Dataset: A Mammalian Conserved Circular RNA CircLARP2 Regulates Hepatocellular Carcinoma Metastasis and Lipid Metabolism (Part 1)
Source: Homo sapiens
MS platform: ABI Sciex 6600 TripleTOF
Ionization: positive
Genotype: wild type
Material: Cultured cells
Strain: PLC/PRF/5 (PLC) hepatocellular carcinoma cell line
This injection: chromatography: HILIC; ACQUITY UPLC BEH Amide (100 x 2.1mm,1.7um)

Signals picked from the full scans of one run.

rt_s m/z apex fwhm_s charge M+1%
383 533.098 1.0e4 6 1 18
383 293.082 6.6e3 3 - -
383 407.013 4.3e3 5 - -
383 447.271 3.1e3 8 - -
383 249.093 2.6e3 3 - -
383 242.113 2.4e3 5 - -
383 279.038 2.3e3 6 - -
384 626.079 7.4e3 8 1 27
384 194.031 6.5e3 6 - -
384 349.146 2.8e3 8 - -
384 863.119 2.7e3 6 - -
384 206.054 2.6e3 13 - -
384 213.096 2.3e3 8 - -
384 754.163 1.2e4 5 1 29
384 446.268 1.1e4 7 1 20
384 991.199 8.2e3 5 1 25
384 343.160 7.5e3 4 - -
384 109.075 6.2e3 14 - -
384 227.111 4.9e3 9 - -
384 126.101 3.4e3 10 - -
384 158.080 3.3e3 14 - -
384 206.057 3.2e3 9 - -
384 133.035 2.7e3 6 - -
384 272.016 2.3e3 18 - -
385 195.001 2.2e4 5 - -
385 475.080 1.6e4 4 - -
385 513.035 1.4e4 4 1 13
385 276.001 1.1e4 7 - -
385 176.991 1.0e4 4 - -
385 533.103 8.1e3 6 1 22
385 399.139 7.6e3 9 - -
385 449.031 5.6e3 4 - -
385 371.236 3.8e3 8 - -
385 690.131 3.3e3 4 - -
385 230.112 3.2e3 4 - -
385 98.982 3.1e3 4 - -
385 686.069 3.1e3 4 - -
385 491.051 2.8e3 4 - -
385 451.028 2.6e3 4 - -
386 431.116 1.5e4 4 1 12
386 617.260 1.2e4 4 1 26
386 453.098 1.0e4 5 - -
386 132.076 1.0e4 52 - -
386 965.118 9.3e3 4 1 32
386 712.111 7.7e3 4 - -
386 728.085 5.5e3 4 - -
386 949.144 5.2e3 4 - -
386 1003.082 5.1e3 4 1 39
386 702.904 5.0e3 4 2 80
386 315.162 4.1e3 4 - -
386 229.117 3.9e3 8 - -
386 62.060 3.3e3 5 - -
386 981.092 3.2e3 4 - -
386 173.019 2.6e3 5 - -
386 477.207 2.5e3 3 - -
386 582.116 2.4e3 5 - -
386 204.121 2.4e3 55 - -
386 405.207 1.6e4 5 1 20
386 329.143 8.0e3 7 1 24
387 332.145 2.0e4 4 - -
387 341.143 7.2e3 6 1 22
387 227.032 4.4e3 4 - -
387 361.137 4.1e3 4 - -
388 354.128 1.9e4 4 - -
388 340.060 1.0e4 5 - -
389 362.041 4.0e3 4 - -
389 370.103 4.0e3 6 - -
389 435.206 3.9e3 3 - -
389 695.342 2.4e3 11 - -
390 381.076 1.3e4 7 1 18
390 658.066 5.2e3 5 - -
392 696.857 8.4e3 21 2 74
392 264.088 7.7e3 30 - -
392 457.140 5.1e3 7 - -
392 405.021 3.7e3 8 - -
392 566.095 3.4e3 7 1 25
392 138.102 3.2e3 17 - -
392 383.163 4.0e3 5 - -
392 216.013 3.9e3 7 - -
393 200.040 6.6e3 10 1 9
393 602.360 4.5e3 4 1 33
393 283.040 4.4e3 9 - -
393 377.089 2.6e3 8 - -
394 401.211 1.0e4 7 1 23
394 367.117 4.9e3 12 - -
394 276.151 4.4e3 5 - -
394 383.091 3.9e3 10 - -
394 116.069 2.6e3 20 - -
395 190.070 1.7e4 4 1 7
395 265.084 1.2e4 5 - -
395 176.090 9.8e3 4 - -
395 255.063 5.5e3 5 - -
395 248.111 4.2e3 5 - -
395 234.034 3.7e3 4 - -
396 172.059 9.8e3 4 - -
396 701.865 4.0e3 4 - -
396 287.067 3.1e3 7 - -
396 251.076 2.4e3 4 - -
396 338.340 2.4e3 25 - -
397 188.175 6.7e3 23 - -
